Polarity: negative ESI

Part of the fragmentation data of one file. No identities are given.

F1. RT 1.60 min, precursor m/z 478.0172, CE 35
191.0205|5 242.0002|12 285.9898|100 286.9939|9 374.9237|5

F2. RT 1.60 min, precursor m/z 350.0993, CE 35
130.0872|4 158.9829|5 188.0458|91 224.0902|10 230.0563|4
260.0669|100 261.0704|6 292.1402|5

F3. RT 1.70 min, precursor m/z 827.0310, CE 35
442.9754|55 443.9787|4 635.0018|100 636.0051|12

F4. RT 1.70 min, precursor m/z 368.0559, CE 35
248.0129|100 249.0162|5

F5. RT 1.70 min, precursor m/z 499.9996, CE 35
191.0206|76 285.9900|66 309.9873|21 322.0236|37 366.0133|27
368.0288|28 395.9873|45 412.0186|100 456.0085|56 481.9873|31

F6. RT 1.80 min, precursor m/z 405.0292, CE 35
191.0195|100 192.0228|5 387.0177|15

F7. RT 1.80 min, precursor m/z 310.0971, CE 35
190.0543|100 191.0581|5 218.1033|9

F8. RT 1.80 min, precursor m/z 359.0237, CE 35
111.0083|8 191.0192|100 192.0226|4 213.0012|4 341.0126|5

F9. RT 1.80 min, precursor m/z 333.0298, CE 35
269.0308|9 275.0704|100 276.0738|7 297.0523|24

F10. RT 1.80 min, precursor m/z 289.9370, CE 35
155.9515|25 157.9672|41 158.9385|7 184.9546|12 186.9334|14
199.9413|100 201.9570|11 244.9393|16 245.9468|66 250.9258|25

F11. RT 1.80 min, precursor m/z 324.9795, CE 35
158.9387|5 220.9679|8 234.9836|100 235.9871|5 240.9418|5

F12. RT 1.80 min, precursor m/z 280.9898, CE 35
149.9351|9 176.9777|100 190.9935|22 194.9884|29 209.0040|7
212.9850|14 213.0011|16 218.9885|25 234.9834|26 240.9704|9

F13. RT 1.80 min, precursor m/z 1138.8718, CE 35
835.2826|10 939.2998|32 939.8019|27 1010.8268|8 1040.8389|100
1041.3400|74 1041.8412|26 1109.8912|22 1110.3933|19 1110.8944|9

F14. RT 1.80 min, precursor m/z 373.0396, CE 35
313.0177|100 314.0210|7

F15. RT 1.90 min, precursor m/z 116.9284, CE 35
71.0133|4 71.0500|20 73.0293|100 74.0245|9 99.0085|27

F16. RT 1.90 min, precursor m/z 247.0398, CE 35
151.0513|19 160.8421|4 169.0619|20 183.0411|100 184.0447|5
195.0411|50 201.0516|7 213.0516|25 229.0287|20

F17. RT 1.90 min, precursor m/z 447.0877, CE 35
191.0204|100 192.0239|5 255.0603|9 271.0252|18 342.9855|4
356.9062|14 366.9844|8 388.9399|7 401.9056|11 429.0760|7

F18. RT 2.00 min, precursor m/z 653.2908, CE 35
223.1085|7 351.1670|11 369.1774|14 498.2198|14 506.2360|34
507.2394|4 524.2465|100 525.2495|12 635.2785|18

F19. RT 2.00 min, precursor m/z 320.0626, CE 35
240.0511|9 302.0514|100 303.0548|8

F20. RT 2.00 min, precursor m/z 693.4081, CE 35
657.4297|100 658.4327|24

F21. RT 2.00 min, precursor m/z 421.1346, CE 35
155.0824|8 199.0720|100 200.0755|6 221.0538|13 325.9339|6
377.9669|4

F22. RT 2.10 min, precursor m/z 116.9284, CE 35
59.0135|6 71.0134|11 71.0500|89 73.0293|100 74.0245|24
98.0242|4 99.0085|23 99.0448|6

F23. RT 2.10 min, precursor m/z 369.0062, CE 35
209.0048|7 248.9633|16 251.0153|100 252.0168|8 264.0232|17
276.9944|14 281.0257|34 295.0050|34 308.0128|10 324.9951|12

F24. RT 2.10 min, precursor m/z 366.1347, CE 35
152.9863|8 212.1403|6 226.1557|6 256.0972|18 268.1666|7
286.1772|41 294.8771|100 298.9702|7 312.8798|8 348.1231|6

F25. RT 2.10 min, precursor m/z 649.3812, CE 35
558.8785|5 613.4036|100 614.4068|21

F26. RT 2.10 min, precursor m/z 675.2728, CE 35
520.2016|25 528.2180|15 546.2286|100 547.2313|12 657.2621|5

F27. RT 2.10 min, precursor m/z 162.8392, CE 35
73.0294|44 74.0328|30 87.0085|38 103.0399|60 118.9355|32
118.9925|22 119.0092|24 125.8730|58 134.8940|100 143.8648|30

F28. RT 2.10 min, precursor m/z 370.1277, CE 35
113.0245|53 145.0507|100 224.0691|35 242.0795|18 298.9481|18
302.8970|9 302.9713|29 311.0535|64 326.8902|9 352.8723|9

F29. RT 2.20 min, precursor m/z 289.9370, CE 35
113.9769|7 129.9718|5 155.9511|25 157.9667|39 184.9544|13
199.9410|100 200.9430|4 201.9567|12 245.9466|58

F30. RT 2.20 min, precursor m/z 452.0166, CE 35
262.0042|100 263.0073|10 316.9475|6 320.0461|9

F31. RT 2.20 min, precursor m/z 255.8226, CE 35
212.0253|7 219.8453|100 220.8451|5 237.0492|7

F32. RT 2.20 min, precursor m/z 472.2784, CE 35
382.8270|22 426.2720|100 427.2751|16

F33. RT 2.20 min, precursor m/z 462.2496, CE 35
372.8713|49 426.2720|100 427.2752|14

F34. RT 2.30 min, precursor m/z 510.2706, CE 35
474.2930|100 475.2963|16

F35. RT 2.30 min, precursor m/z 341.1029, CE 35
213.0551|4 261.1455|100 262.1491|9

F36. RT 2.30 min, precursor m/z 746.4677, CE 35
358.1988|9 396.2145|9 414.2243|17 441.2715|9 600.4088|6
618.4189|100 619.4227|22 710.4460|5 728.4552|66 729.4594|15

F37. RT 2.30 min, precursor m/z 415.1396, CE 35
287.0922|5 335.1823|100 336.1858|13

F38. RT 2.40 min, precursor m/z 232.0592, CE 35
164.0714|100 165.0748|7

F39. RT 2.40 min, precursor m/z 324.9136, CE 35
125.8733|21 244.9467|17 288.9364|100 289.9393|7

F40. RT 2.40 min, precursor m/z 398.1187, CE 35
251.0646|7 324.0811|9 326.8139|8 336.0806|6 344.8249|10
354.0915|100 355.0949|10 368.1073|14 380.1071|9

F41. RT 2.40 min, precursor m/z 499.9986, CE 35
318.9237|32 334.9188|35 336.9343|100 337.9357|19 352.9292|13
419.9866|13 437.9973|89 438.9990|23 463.9764|12 482.9940|11

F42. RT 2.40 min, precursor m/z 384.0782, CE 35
218.9986|13 250.0131|17 265.0042|9 291.0072|10 309.0177|8
323.0611|45 338.0721|6 341.0801|11 367.0508|100 368.0541|15

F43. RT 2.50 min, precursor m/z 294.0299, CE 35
127.9665|30 147.0449|5 164.0716|32 173.9720|100 255.9647|7

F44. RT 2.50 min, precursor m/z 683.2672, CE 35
353.1089|25 518.1873|100 519.1905|15

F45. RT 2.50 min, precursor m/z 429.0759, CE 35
263.9965|14 265.0036|4 282.0070|6 383.0697|57 384.0732|12
385.0852|35 386.0883|5 401.0802|100 402.0832|20

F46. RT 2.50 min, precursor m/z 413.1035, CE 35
147.0450|11 154.9773|34 164.0715|52 173.9719|8 200.9828|100
250.9809|6 293.0454|49 322.0480|30 345.1314|5 368.9762|5

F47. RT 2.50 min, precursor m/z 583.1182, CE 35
254.9755|81 255.9786|5 374.0488|35 375.0519|4 418.0385|100
419.0416|7

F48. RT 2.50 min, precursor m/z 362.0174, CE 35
294.0295|100 295.0329|8 345.0175|5

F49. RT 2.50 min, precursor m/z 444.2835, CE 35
273.1932|40 299.1727|37 383.2299|100 384.2333|14 424.2562|13
426.2720|34 427.2765|5

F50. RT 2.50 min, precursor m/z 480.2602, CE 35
444.2824|100 445.2871|15

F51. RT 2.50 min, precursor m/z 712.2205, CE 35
384.0779|57 385.0807|7 503.1511|33 504.1539|6 547.1408|100
548.1433|22

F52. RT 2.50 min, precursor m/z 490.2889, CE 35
444.2824|100 445.2860|16

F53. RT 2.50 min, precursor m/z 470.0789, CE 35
284.0001|7 304.0240|4 305.0195|17 382.0828|5 403.0737|29
424.0725|100 425.0747|22 442.0831|45 443.0853|9

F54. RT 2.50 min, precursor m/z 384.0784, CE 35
219.8458|36 250.0136|51 265.0046|21 291.0076|25 309.0182|12
323.0615|35 339.0634|15 341.0804|30 367.0510|100 368.0543|13

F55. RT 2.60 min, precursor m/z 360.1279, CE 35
172.0976|9 194.0796|8 240.0850|100 241.0885|6 292.1399|38
314.1218|10

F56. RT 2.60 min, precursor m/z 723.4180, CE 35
687.4401|100 688.4430|23

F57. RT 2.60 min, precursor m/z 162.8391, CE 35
108.9373|11 118.0661|27 118.9926|29 119.0091|12 119.9075|25
125.8731|100 127.8701|25 134.8940|45 139.0510|11 143.8650|30

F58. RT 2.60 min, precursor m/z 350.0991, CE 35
230.0562|100 231.0597|5

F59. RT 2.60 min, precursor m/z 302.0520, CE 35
128.0350|7 240.0511|100 241.0545|7 255.9647|14 284.0408|9

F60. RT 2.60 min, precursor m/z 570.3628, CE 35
187.1092|22 297.1458|49 298.1886|11 382.2459|23 400.2565|100
401.2597|13 442.3146|13 468.2940|10 510.2930|38 552.3509|11
